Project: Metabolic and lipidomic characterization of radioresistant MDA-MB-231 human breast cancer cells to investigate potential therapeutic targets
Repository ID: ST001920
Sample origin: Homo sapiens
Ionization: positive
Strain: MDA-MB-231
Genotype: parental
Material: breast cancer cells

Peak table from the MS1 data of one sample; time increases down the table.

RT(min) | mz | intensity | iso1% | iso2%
1.84 | 811.6 | 1.9e4 | - | -
1.84 | 580.2 | 1.9e4 | - | -
1.84 | 790.8 | 1.8e4 | - | -
1.84 | 1055.7 | 1.7e4 | - | -
1.84 | 595.5 | 2.8e4 | - | -
1.84 | 608.6 | 2.5e4 | - | -
1.84 | 823.1 | 2.3e4 | - | -
1.84 | 577.3 | 2.3e4 | - | -
1.84 | 579.6 | 2.2e4 | - | -
1.84 | 1015.4 | 1.8e4 | - | -
1.84 | 608.1 | 1.8e4 | - | -
1.84 | 563.8 | 2.5e4 | - | -
1.84 | 562.5 | 2.1e4 | - | -
1.84 | 733.9 | 2.0e4 | - | -
1.84 | 624.1 | 2.0e4 | - | -
1.84 | 812.6 | 1.9e4 | 81 | -
1.85 | 768.5 | 2.7e4 | - | -
1.85 | 812.9 | 1.8e4 | 83 | -
1.85 | 796.8 | 1.7e4 | - | -
1.85 | 759.1 | 3.3e4 | - | -
1.85 | 820.3 | 3.0e4 | - | -
1.85 | 684.1 | 2.0e4 | - | -
1.85 | 564.3 | 2.0e4 | - | -
1.85 | 1169.2 | 1.8e4 | - | -
1.85 | 537.1 | 1.8e4 | - | -
1.85 | 596.2 | 1.7e4 | - | -
1.85 | 599.1 | 1.6e4 | - | -
1.85 | 815.7 | 2.1e4 | - | -
1.85 | 623.1 | 2.1e4 | - | -
1.85 | 805.5 | 2.0e4 | - | -
1.85 | 1037.6 | 2.0e4 | - | -
1.85 | 1015.0 | 1.8e4 | - | -
1.85 | 959.9 | 1.6e4 | - | -
1.85 | 706.4 | 2.3e4 | - | -
1.85 | 600.8 | 1.9e4 | - | -
1.85 | 831.8 | 1.9e4 | - | -
1.85 | 721.6 | 1.7e4 | - | -
1.85 | 1056.4 | 1.6e4 | - | -
1.85 | 606.8 | 1.9e4 | - | -
1.85 | 754.5 | 1.9e4 | - | -
